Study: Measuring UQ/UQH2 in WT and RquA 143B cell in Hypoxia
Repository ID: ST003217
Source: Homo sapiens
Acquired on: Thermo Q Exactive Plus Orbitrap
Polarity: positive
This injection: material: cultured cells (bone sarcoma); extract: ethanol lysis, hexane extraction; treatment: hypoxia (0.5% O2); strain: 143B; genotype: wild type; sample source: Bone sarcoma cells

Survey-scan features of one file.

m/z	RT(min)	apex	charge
604.536	3.17	5.0e4	-
631.618	3.18	5.0e4	-
860.505	3.18	3.8e4	-
731.573	3.18	1.1e5	-
862.632	3.18	5.3e4	-
865.659	3.18	6.7e4	-
766.040	3.18	3.9e4	-
604.524	3.19	6.8e4	-
793.578	3.19	9.9e4	-
827.703	3.19	7.4e4	-
802.686	3.19	6.2e4	-
760.217	3.19	4.4e4	-
679.547	3.19	4.3e4	-
751.552	3.20	5.2e4	-
858.603	3.20	4.7e4	-
844.538	3.20	3.9e4	-
738.537	3.20	4.0e4	-
737.578	3.21	8.0e4	-
698.557	3.21	5.5e4	-
862.631	3.21	4.9e4	-
604.611	3.21	4.9e4	-
717.571	3.21	9.5e4	-
865.641	3.21	4.8e4	-
844.548	3.21	4.4e4	-
791.619	3.22	1.3e5	-
781.562	3.22	1.2e5	-
802.662	3.22	7.2e4	-
835.638	3.22	6.1e4	-
826.636	3.22	5.8e4	-
780.054	3.22	3.9e4	-
821.627	3.22	1.1e5	-
827.689	3.22	6.4e4	-
803.644	3.22	4.1e4	-
761.301	3.22	5.1e4	-
860.517	3.22	4.1e4	-
631.631	3.23	6.8e4	-
741.553	3.23	4.8e4	-
615.625	3.23	6.6e4	-
600.606	3.23	4.6e4	-
613.619	3.24	1.1e5	-
791.602	3.24	1.4e5	-
706.332	3.24	4.3e4	-
724.525	3.25	7.0e4	-
766.045	3.25	4.0e4	-
825.672	3.25	1.1e5	-
765.619	3.25	5.8e4	-
631.619	3.25	4.6e4	-
741.552	3.25	5.5e4	-
738.537	3.26	4.1e4	-
759.050	3.26	3.8e4	1
842.713	3.26	5.9e4	-
862.632	3.26	4.8e4	-
805.552	3.26	6.3e4	-
628.533	3.26	3.7e4	-
631.631	3.27	7.6e4	-
706.333	3.27	6.8e4	-
846.639	3.27	4.0e4	-
613.614	3.27	9.3e4	-
887.559	3.27	5.2e4	-
862.650	3.27	6.9e4	-
827.693	3.27	6.6e4	-
835.639	3.28	5.8e4	-
606.547	3.28	9.2e4	-
854.560	3.28	4.1e4	-
761.875	3.28	3.8e4	-
706.745	3.28	5.4e4	-
802.665	3.28	7.4e4	-
848.670	3.29	8.1e4	-
604.521	3.29	6.8e4	-
835.651	3.29	6.1e4	-
826.637	3.29	5.5e4	-
828.694	3.29	3.8e4	-
793.576	3.29	1.0e5	-
805.562	3.29	5.2e4	-
750.555	3.29	6.3e4	-
854.572	3.29	4.5e4	1
860.511	3.29	4.3e4	-
732.903	3.29	3.9e4	-
750.537	3.29	6.1e4	-
765.600	3.30	6.1e4	-
604.534	3.30	5.5e4	-
731.575	3.30	9.6e4	-
726.540	3.30	3.9e4	-
835.641	3.31	6.1e4	-
849.659	3.31	4.3e4	-
827.705	3.31	6.3e4	-
746.885	3.31	4.8e4	-
791.598	3.32	1.4e5	-
647.456	3.33	9.1e4	1
680.480	3.33	6.3e4	-
802.686	3.34	6.1e4	-
664.446	3.34	1.2e5	-
854.561	3.34	5.1e4	-
842.715	3.34	5.0e4	-
678.549	3.34	1.1e5	-
805.563	3.35	5.1e4	-
714.537	3.35	4.8e4	-
858.602	3.35	4.2e4	-
831.570	3.35	7.3e4	-
865.645	3.35	5.2e4	-
876.557	3.35	4.3e4	-
791.605	3.35	1.5e5	-
760.875	3.35	8.4e4	-
759.051	3.35	3.8e4	-
769.056	3.35	3.8e4	-
835.651	3.35	6.8e4	-
842.714	3.35	6.2e4	-
774.037	3.35	4.1e4	-
732.772	3.36	7.5e4	-
750.552	3.36	6.8e4	-
860.500	3.36	5.5e4	1
702.418	3.36	1.1e5	-
633.639	3.36	7.8e4	-
765.599	3.36	5.6e4	-
600.606	3.36	4.7e4	-
805.546	3.36	7.4e4	-
844.541	3.36	5.3e4	-
732.284	3.37	1.3e5	1
889.567	3.37	4.4e4	-
791.593	3.37	1.6e5	-
706.333	3.37	5.6e4	-
741.552	3.37	4.8e4	-
732.773	3.37	6.8e4	-
750.540	3.38	7.3e4	-
826.638	3.38	6.2e4	-
630.629	3.38	7.4e4	-
766.044	3.38	5.2e4	-
631.622	3.38	3.9e4	-
842.711	3.38	5.3e4	-
827.689	3.38	4.9e4	-
732.903	3.38	3.8e4	-
685.208	3.39	3.9e4	-
765.620	3.39	6.4e4	-
780.053	3.39	4.8e4	-
741.545	3.39	5.0e4	-
791.601	3.40	1.7e5	-
841.722	3.40	1.3e5	-
827.703	3.40	7.6e4	-
848.674	3.40	1.0e5	-
882.606	3.40	5.9e4	-
684.204	3.40	5.4e4	-
862.632	3.40	5.1e4	-
760.049	3.40	4.7e4	-
805.563	3.40	6.1e4	-
664.457	3.40	6.0e4	-
854.563	3.40	4.8e4	-
758.465	3.40	4.5e4	-
805.547	3.40	7.0e4	-
849.661	3.40	4.9e4	-
821.617	3.41	1.3e5	-
827.704	3.41	7.3e4	-
860.516	3.41	5.5e4	-
888.554	3.41	4.3e4	-
630.630	3.41	8.8e4	-
849.655	3.42	4.3e4	-
801.672	3.42	1.3e5	-
731.576	3.42	9.8e4	-
886.527	3.42	4.0e4	-
906.601	3.42	3.7e4	-
732.207	3.42	4.7e4	-
860.505	3.42	4.2e4	-
802.664	3.42	7.1e4	-
737.584	3.43	8.6e4	-
887.560	3.43	6.5e4	-
846.639	3.43	4.2e4	-
835.645	3.43	6.7e4	-
630.618	3.43	4.9e4	-
865.641	3.44	5.2e4	-
767.050	3.44	5.0e4	-
805.559	3.44	6.0e4	-
827.692	3.45	5.2e4	-
760.875	3.45	7.7e4	-
862.650	3.45	6.9e4	-
904.588	3.45	5.7e4	-
846.639	3.45	4.1e4	-
741.550	3.45	5.3e4	-
765.598	3.45	5.1e4	-
835.646	3.46	6.3e4	-
740.554	3.46	1.0e5	-
751.549	3.46	7.2e4	-
779.054	3.46	4.5e4	-
647.456	3.46	8.9e4	-
826.635	3.46	6.2e4	-
872.549	3.47	4.1e4	-
765.620	3.47	6.9e4	-
865.643	3.47	5.4e4	-
633.635	3.47	4.0e4	-
769.059	3.47	3.8e4	-
858.603	3.47	5.0e4	-
876.559	3.47	4.1e4	-
629.548	3.48	8.7e4	-
788.051	3.48	4.3e4	-
647.457	3.48	1.1e5	-
835.643	3.48	5.9e4	-
766.046	3.48	4.7e4	-
862.633	3.49	5.7e4	-
759.050	3.49	4.1e4	-
630.630	3.49	8.5e4	-
765.598	3.49	5.6e4	-
888.546	3.49	4.2e4	-
